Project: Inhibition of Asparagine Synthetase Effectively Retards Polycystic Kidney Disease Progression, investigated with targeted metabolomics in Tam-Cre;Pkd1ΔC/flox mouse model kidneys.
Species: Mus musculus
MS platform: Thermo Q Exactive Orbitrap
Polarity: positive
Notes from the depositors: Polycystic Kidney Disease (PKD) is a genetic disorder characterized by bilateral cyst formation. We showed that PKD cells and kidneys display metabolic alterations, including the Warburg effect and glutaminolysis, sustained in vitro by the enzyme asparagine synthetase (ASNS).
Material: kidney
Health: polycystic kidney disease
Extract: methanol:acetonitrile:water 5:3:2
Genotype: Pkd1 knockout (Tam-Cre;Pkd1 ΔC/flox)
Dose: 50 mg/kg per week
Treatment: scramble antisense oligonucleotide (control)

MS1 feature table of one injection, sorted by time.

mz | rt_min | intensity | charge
794.812 | 0.63 | 4.0e5 | 1
878.773 | 0.63 | 4.0e5 | 1
860.753 | 0.63 | 3.8e5 | 1
894.747 | 0.63 | 3.6e5 | 1
656.791 | 0.63 | 3.4e5 | 1
828.806 | 0.63 | 3.4e5 | -
920.754 | 0.63 | 3.4e5 | 1
928.741 | 0.63 | 3.1e5 | 1
205.155 | 0.63 | 2.9e5 | -
624.843 | 0.63 | 2.9e5 | -
785.281 | 0.63 | 2.5e5 | 2
962.735 | 0.63 | 2.5e5 | -
868.740 | 0.63 | 2.5e5 | 1
946.761 | 0.63 | 2.1e5 | 1
717.293 | 0.63 | 2.0e5 | -
365.193 | 0.63 | 2.0e5 | -
811.288 | 0.63 | 1.9e5 | 2
777.294 | 0.63 | 1.8e5 | -
701.319 | 0.63 | 1.7e5 | -
74.092 | 0.63 | 1.6e5 | -
819.275 | 0.63 | 1.6e5 | -
66.538 | 0.63 | 1.6e5 | -
675.313 | 0.63 | 1.6e5 | -
759.274 | 0.63 | 1.5e5 | -
683.300 | 0.63 | 1.3e5 | -
81.646 | 0.63 | 1.1e5 | -
209.078 | 0.63 | 9.2e4 | -
590.849 | 0.63 | 8.3e4 | -
336.016 | 0.63 | 8.0e4 | -
124.923 | 0.64 | 1.4e6 | -
766.760 | 0.64 | 1.2e6 | 1
698.772 | 0.64 | 1.1e6 | 1
265.112 | 0.64 | 1.1e6 | 1
494.810 | 0.64 | 9.9e5 | -
834.747 | 0.64 | 9.9e5 | 1
630.785 | 0.64 | 9.7e5 | -
276.871 | 0.64 | 9.5e5 | -
562.797 | 0.64 | 9.0e5 | -
902.734 | 0.64 | 7.3e5 | 1
84.911 | 0.64 | 6.4e5 | -
206.886 | 0.64 | 6.2e5 | -
426.822 | 0.64 | 5.9e5 | -
758.772 | 0.64 | 5.2e5 | -
724.779 | 0.64 | 5.1e5 | 1
970.722 | 0.64 | 4.7e5 | 1
192.910 | 0.64 | 4.5e5 | -
782.733 | 0.64 | 4.4e5 | -
290.847 | 0.64 | 4.4e5 | -
918.708 | 0.64 | 3.9e5 | -
800.753 | 0.64 | 3.9e5 | 1
850.721 | 0.64 | 3.5e5 | -
648.804 | 0.64 | 3.5e5 | -
714.746 | 0.64 | 3.3e5 | -
309.125 | 0.64 | 3.2e5 | 1
732.766 | 0.64 | 3.2e5 | -
358.835 | 0.64 | 3.1e5 | -
344.859 | 0.64 | 3.1e5 | -
646.758 | 0.64 | 3.0e5 | -
564.795 | 0.64 | 3.0e5 | -
632.782 | 0.64 | 2.8e5 | -
176.936 | 0.64 | 2.6e5 | -
86.909 | 0.64 | 2.5e5 | -
751.287 | 0.64 | 2.5e5 | -
496.807 | 0.64 | 2.4e5 | -
108.949 | 0.64 | 2.3e5 | -
691.784 | 0.64 | 2.3e5 | -
578.771 | 0.64 | 2.2e5 | -
936.727 | 0.64 | 2.2e5 | -
808.740 | 0.64 | 2.1e5 | -
208.884 | 0.64 | 1.8e5 | -
743.300 | 0.64 | 1.8e5 | -
197.101 | 0.64 | 1.7e5 | -
709.307 | 0.64 | 1.7e5 | -
784.732 | 0.64 | 1.6e5 | -
510.783 | 0.64 | 1.5e5 | -
219.083 | 0.64 | 1.3e5 | -
381.167 | 0.64 | 1.2e5 | -
235.057 | 0.64 | 1.1e5 | -
441.188 | 0.64 | 1.3e6 | 1
247.165 | 0.64 | 4.2e5 | -
357.250 | 0.64 | 2.9e5 | -
151.626 | 0.64 | 2.2e5 | -
179.128 | 0.64 | 1.7e5 | -
213.075 | 0.64 | 1.0e5 | -
360.833 | 0.64 | 6.9e4 | -
271.952 | 0.65 | 1.4e6 | -
260.027 | 0.65 | 1.1e6 | -
276.001 | 0.65 | 8.6e5 | -
106.086 | 0.65 | 5.8e5 | -
207.972 | 0.65 | 5.4e5 | -
150.113 | 0.65 | 4.9e5 | -
426.218 | 0.65 | 3.4e5 | -
122.081 | 0.65 | 3.0e5 | -
185.032 | 0.65 | 1.2e6 | -
201.934 | 0.65 | 1.2e6 | -
203.053 | 0.65 | 1.1e6 | -
262.140 | 0.65 | 8.8e5 | -
219.134 | 0.65 | 6.9e5 | -
273.120 | 0.65 | 4.1e5 | -
185.128 | 0.65 | 2.7e5 | -
152.032 | 0.65 | 2.5e5 | -
290.086 | 0.65 | 1.2e5 | -
331.070 | 0.66 | 1.5e6 | -
552.103 | 0.66 | 1.4e6 | -
221.019 | 0.66 | 1.2e6 | -
106.050 | 0.66 | 1.1e6 | -
420.015 | 0.66 | 9.6e5 | -
150.000 | 0.66 | 9.5e5 | -
677.119 | 0.66 | 8.0e5 | -
568.078 | 0.66 | 6.5e5 | -
488.075 | 0.66 | 6.4e5 | -
456.085 | 0.66 | 6.3e5 | -
489.115 | 0.66 | 5.0e5 | -
435.989 | 0.66 | 5.0e5 | -
149.007 | 0.66 | 4.5e5 | -
165.976 | 0.66 | 4.4e5 | -
414.038 | 0.66 | 3.9e5 | -
259.140 | 0.66 | 3.6e5 | -
268.103 | 0.66 | 3.2e5 | -
389.132 | 0.66 | 3.2e5 | -
165.974 | 0.66 | 2.0e5 | -
285.121 | 0.66 | 1.6e5 | -
259.108 | 0.66 | 1.5e6 | -
633.154 | 0.66 | 1.4e6 | -
655.137 | 0.66 | 1.3e6 | -
508.140 | 0.66 | 1.3e6 | -
662.210 | 0.66 | 1.2e6 | -
201.054 | 0.66 | 1.1e6 | -
247.140 | 0.66 | 1.0e6 | -
273.018 | 0.66 | 9.5e5 | -
539.022 | 0.66 | 9.4e5 | -
214.051 | 0.66 | 9.4e5 | -
383.125 | 0.66 | 8.2e5 | -
414.007 | 0.66 | 7.9e5 | -
215.070 | 0.66 | 7.8e5 | -
176.103 | 0.66 | 7.2e5 | -
421.081 | 0.66 | 6.2e5 | -
132.066 | 0.66 | 6.0e5 | -
163.110 | 0.66 | 5.8e5 | -
399.129 | 0.66 | 5.6e5 | -
400.029 | 0.66 | 5.6e5 | -
267.041 | 0.66 | 5.6e5 | -
116.034 | 0.66 | 5.3e5 | -
229.130 | 0.66 | 4.7e5 | -
103.039 | 0.66 | 4.0e5 | -
545.030 | 0.66 | 3.8e5 | -
310.057 | 0.66 | 3.5e5 | -
309.088 | 0.66 | 3.4e5 | -
88.039 | 0.66 | 3.4e5 | -
133.061 | 0.66 | 3.1e5 | -
466.093 | 0.66 | 2.8e5 | -
159.076 | 0.66 | 2.8e5 | -
309.130 | 0.66 | 2.5e5 | -
87.044 | 0.66 | 2.3e5 | -
213.026 | 0.66 | 1.0e5 | -
84.045 | 0.66 | 1.5e6 | -
273.075 | 0.66 | 1.1e6 | -
376.051 | 0.66 | 1.0e6 | -
501.066 | 0.66 | 9.8e5 | -
288.075 | 0.66 | 8.5e5 | -
127.025 | 0.66 | 7.9e5 | -
198.053 | 0.66 | 6.6e5 | -
242.562 | 0.66 | 6.6e5 | -
170.042 | 0.66 | 5.9e5 | -
420.072 | 0.66 | 5.0e5 | -
284.080 | 0.66 | 4.9e5 | -
626.081 | 0.66 | 4.6e5 | -
323.145 | 0.66 | 4.1e5 | -
191.103 | 0.66 | 3.8e5 | -
125.000 | 0.66 | 3.8e5 | -
244.095 | 0.66 | 3.6e5 | -
195.003 | 0.66 | 2.5e5 | -
127.021 | 0.66 | 2.3e5 | -
425.045 | 0.66 | 2.0e5 | -
127.020 | 0.66 | 1.6e5 | -
447.068 | 0.66 | 1.6e5 | -
115.039 | 0.66 | 1.4e5 | -
221.186 | 0.67 | 1.3e6 | -
133.080 | 0.67 | 1.1e6 | -
389.180 | 0.67 | 8.9e5 | -
375.189 | 0.67 | 7.9e5 | -
484.117 | 0.67 | 6.2e5 | -
121.065 | 0.67 | 5.2e5 | -
276.119 | 0.67 | 5.1e5 | -
205.082 | 0.67 | 3.5e5 | -
108.011 | 0.67 | 3.3e5 | -
84.081 | 0.67 | 2.2e5 | -
132.074 | 0.67 | 2.1e5 | -
255.232 | 0.67 | 1.7e5 | -
263.145 | 0.67 | 1.3e5 | -
119.086 | 0.67 | 5.7e5 | -
212.043 | 0.67 | 5.0e5 | -
324.059 | 0.67 | 4.5e5 | -
87.081 | 0.67 | 2.5e5 | -
237.181 | 0.67 | 2.4e5 | -
297.082 | 0.67 | 2.1e5 | -
152.071 | 0.67 | 1.5e5 | -
542.068 | 0.68 | 1.6e6 | -
395.069 | 0.68 | 1.4e6 | -
789.131 | 0.68 | 1.1e6 | -
73.791 | 0.68 | 6.7e5 | -
80.050 | 0.68 | 4.6e5 | -
310.113 | 0.68 | 2.3e5 | -
370.052 | 0.68 | 7.6e5 | -
605.173 | 0.68 | 4.8e5 | -
383.229 | 0.68 | 2.7e5 | -
136.060 | 0.68 | 2.5e5 | -
695.133 | 0.69 | 1.5e6 | -
206.127 | 0.69 | 1.4e6 | -
277.103 | 0.69 | 1.3e6 | -
175.108 | 0.69 | 1.2e6 | -
133.061 | 0.69 | 1.2e6 | -
349.067 | 0.69 | 1.2e6 | -
186.106 | 0.69 | 1.2e6 | -
202.180 | 0.69 | 9.9e5 | -
144.102 | 0.69 | 9.3e5 | -
290.135 | 0.69 | 8.9e5 | -
136.062 | 0.69 | 8.8e5 | -
696.117 | 0.69 | 8.2e5 | -
146.092 | 0.69 | 7.9e5 | -
292.114 | 0.69 | 7.9e5 | -
166.072 | 0.69 | 7.6e5 | -
301.151 | 0.69 | 7.4e5 | -
738.174 | 0.69 | 7.3e5 | -
112.112 | 0.69 | 7.2e5 | -
189.087 | 0.69 | 7.2e5 | -
115.050 | 0.69 | 6.9e5 | -
343.161 | 0.69 | 6.8e5 | -
152.057 | 0.69 | 6.2e5 | -
389.239 | 0.69 | 5.6e5 | -
183.085 | 0.69 | 5.5e5 | -
229.118 | 0.69 | 5.5e5 | -
263.124 | 0.69 | 5.3e5 | -
177.039 | 0.69 | 5.0e5 | -
351.158 | 0.69 | 4.9e5 | -
255.134 | 0.69 | 4.8e5 | -
119.016 | 0.69 | 4.8e5 | -
282.119 | 0.69 | 4.7e5 | -
247.042 | 0.69 | 4.7e5 | -
212.103 | 0.69 | 4.4e5 | -
219.097 | 0.69 | 4.4e5 | -
277.140 | 0.69 | 4.3e5 | -
174.149 | 0.69 | 4.2e5 | -
135.030 | 0.69 | 4.2e5 | -
246.145 | 0.69 | 4.2e5 | -
206.130 | 0.69 | 3.9e5 | -
632.127 | 0.69 | 3.8e5 | -
144.066 | 0.69 | 3.8e5 | -
321.129 | 0.69 | 3.7e5 | -
300.199 | 0.69 | 3.6e5 | -
311.160 | 0.69 | 3.4e5 | -
286.140 | 0.69 | 3.4e5 | -
194.118 | 0.69 | 3.4e5 | -
153.066 | 0.69 | 3.3e5 | -
205.100 | 0.69 | 3.2e5 | -
371.036 | 0.69 | 2.9e5 | -
361.172 | 0.69 | 2.9e5 | -
491.157 | 0.69 | 2.8e5 | -
331.076 | 0.69 | 2.8e5 | -
175.119 | 0.69 | 2.7e5 | -
87.018 | 0.69 | 2.4e5 | -
523.147 | 0.69 | 2.1e5 | -
298.097 | 0.69 | 1.6e6 | -
251.070 | 0.69 | 1.5e6 | -
170.065 | 0.69 | 1.5e6 | -
133.105 | 0.69 | 1.4e6 | -
246.091 | 0.69 | 1.4e6 | -
433.106 | 0.69 | 1.4e6 | -
656.138 | 0.69 | 1.3e6 | -
130.086 | 0.69 | 1.3e6 | -
153.041 | 0.69 | 1.3e6 | -
241.155 | 0.69 | 1.2e6 | -
297.144 | 0.69 | 1.1e6 | -
306.155 | 0.69 | 1.1e6 | -
158.118 | 0.69 | 1.1e6 | -
113.035 | 0.69 | 1.0e6 | -
325.043 | 0.69 | 1.0e6 | -
72.081 | 0.69 | 1.0e6 | -
271.140 | 0.69 | 1.0e6 | -
320.091 | 0.69 | 9.9e5 | -
314.091 | 0.69 | 9.7e5 | -
189.123 | 0.69 | 9.6e5 | -
233.059 | 0.69 | 9.6e5 | -
165.055 | 0.69 | 9.5e5 | -
407.185 | 0.69 | 9.4e5 | -
308.582 | 0.69 | 9.3e5 | -
303.119 | 0.69 | 9.2e5 | -
77.023 | 0.69 | 9.2e5 | -
178.134 | 0.69 | 8.8e5 | -
146.027 | 0.69 | 8.6e5 | -
275.160 | 0.69 | 8.3e5 | -
437.133 | 0.69 | 7.9e5 | -
338.101 | 0.69 | 7.8e5 | -
284.099 | 0.69 | 7.5e5 | -
393.169 | 0.69 | 7.5e5 | -
304.139 | 0.69 | 7.4e5 | -
318.166 | 0.69 | 7.1e5 | -
423.197 | 0.69 | 6.9e5 | -
245.077 | 0.69 | 6.6e5 | -
205.120 | 0.69 | 6.3e5 | -
267.134 | 0.69 | 6.2e5 | -
88.022 | 0.69 | 6.1e5 | -
259.129 | 0.69 | 6.1e5 | -
565.194 | 0.69 | 5.9e5 | -
136.023 | 0.69 | 5.8e5 | -
291.155 | 0.69 | 5.7e5 | -
305.128 | 0.69 | 5.6e5 | -
470.144 | 0.69 | 5.5e5 | -
222.079 | 0.69 | 5.5e5 | -
261.058 | 0.69 | 5.4e5 | -
203.139 | 0.69 | 5.4e5 | -
169.036 | 0.69 | 5.3e5 | -
219.134 | 0.69 | 5.1e5 | -
304.175 | 0.69 | 5.1e5 | -
352.117 | 0.69 | 4.9e5 | -
76.021 | 0.69 | 4.9e5 | -
276.180 | 0.69 | 4.9e5 | -
233.149 | 0.69 | 4.7e5 | -
180.102 | 0.69 | 4.6e5 | -
265.085 | 0.69 | 4.5e5 | -
294.861 | 0.69 | 4.5e5 | -
362.086 | 0.69 | 4.5e5 | -
278.572 | 0.69 | 4.3e5 | -
828.256 | 0.69 | 4.1e5 | -
371.604 | 0.69 | 4.0e5 | -
318.190 | 0.69 | 3.9e5 | -
273.144 | 0.69 | 3.9e5 | -
173.079 | 0.69 | 3.8e5 | -
245.059 | 0.69 | 3.7e5 | -
231.170 | 0.69 | 3.7e5 | -
301.114 | 0.69 | 3.6e5 | -
561.193 | 0.69 | 3.5e5 | -
173.092 | 0.69 | 3.4e5 | -
97.028 | 0.69 | 3.0e5 | -
187.108 | 0.69 | 3.0e5 | -
457.169 | 0.69 | 2.6e5 | -
185.590 | 0.69 | 2.4e5 | -
215.016 | 0.69 | 2.4e5 | -
176.038 | 0.69 | 2.3e5 | -
222.112 | 0.69 | 2.3e5 | -
224.128 | 0.69 | 2.2e5 | -
217.155 | 0.69 | 2.2e5 | -
221.059 | 0.69 | 2.2e5 | -
190.107 | 0.69 | 2.0e5 | -
308.587 | 0.69 | 2.0e5 | -
127.039 | 0.69 | 2.0e5 | -
143.034 | 0.69 | 1.9e5 | -
158.081 | 0.69 | 1.9e5 | -
606.157 | 0.69 | 1.8e5 | -
161.092 | 0.69 | 1.7e5 | -
473.085 | 0.69 | 1.7e5 | -
190.119 | 0.69 | 1.5e5 | -
450.058 | 0.69 | 1.4e5 | -
217.105 | 0.70 | 1.3e6 | -
202.078 | 0.70 | 1.3e6 | -
205.097 | 0.70 | 1.0e6 | -
260.106 | 0.70 | 9.7e5 | -
195.123 | 0.70 | 6.4e5 | -
99.512 | 0.70 | 6.0e5 | -
474.069 | 0.70 | 4.6e5 | -
90.526 | 0.70 | 4.2e5 | -
250.038 | 0.70 | 3.4e5 | -
295.129 | 0.70 | 3.0e5 | -
710.220 | 0.70 | 2.9e5 | -
106.050 | 0.70 | 2.8e5 | -
132.066 | 0.70 | 2.6e5 | -
233.079 | 0.70 | 2.3e5 | -
85.028 | 0.70 | 1.7e5 | -
261.131 | 0.70 | 1.5e6 | -
98.512 | 0.70 | 1.4e6 | -
172.977 | 0.70 | 9.0e5 | -
188.071 | 0.70 | 6.6e5 | -
111.020 | 0.70 | 6.5e5 | -
110.020 | 0.70 | 5.9e5 | -
182.985 | 0.70 | 4.2e5 | -
74.096 | 0.70 | 4.0e5 | -
249.054 | 0.70 | 3.3e5 | -
343.211 | 0.70 | 3.3e5 | -
361.222 | 0.70 | 2.8e5 | -
172.097 | 0.70 | 2.5e5 | -
284.207 | 0.70 | 2.2e5 | -
113.964 | 0.70 | 2.1e5 | -
100.510 | 0.70 | 2.0e5 | -
154.990 | 0.70 | 1.8e5 | -
114.055 | 0.70 | 1.7e5 | -
177.032 | 0.70 | 1.4e5 | -
159.113 | 0.70 | 1.3e5 | -
251.037 | 0.71 | 9.4e5 | -
84.045 | 0.71 | 6.7e5 | -
220.118 | 0.71 | 5.1e5 | -
112.018 | 0.71 | 2.6e5 | -
234.957 | 0.71 | 2.4e5 | -
193.930 | 0.71 | 2.3e5 | -
359.104 | 0.71 | 2.0e5 | -
240.181 | 0.71 | 1.5e5 | -
236.957 | 0.71 | 1.5e5 | -
224.948 | 0.71 | 1.5e5 | -
281.095 | 0.71 | 1.4e5 | -
124.039 | 0.71 | 1.3e5 | -
223.999 | 0.71 | 1.2e5 | -
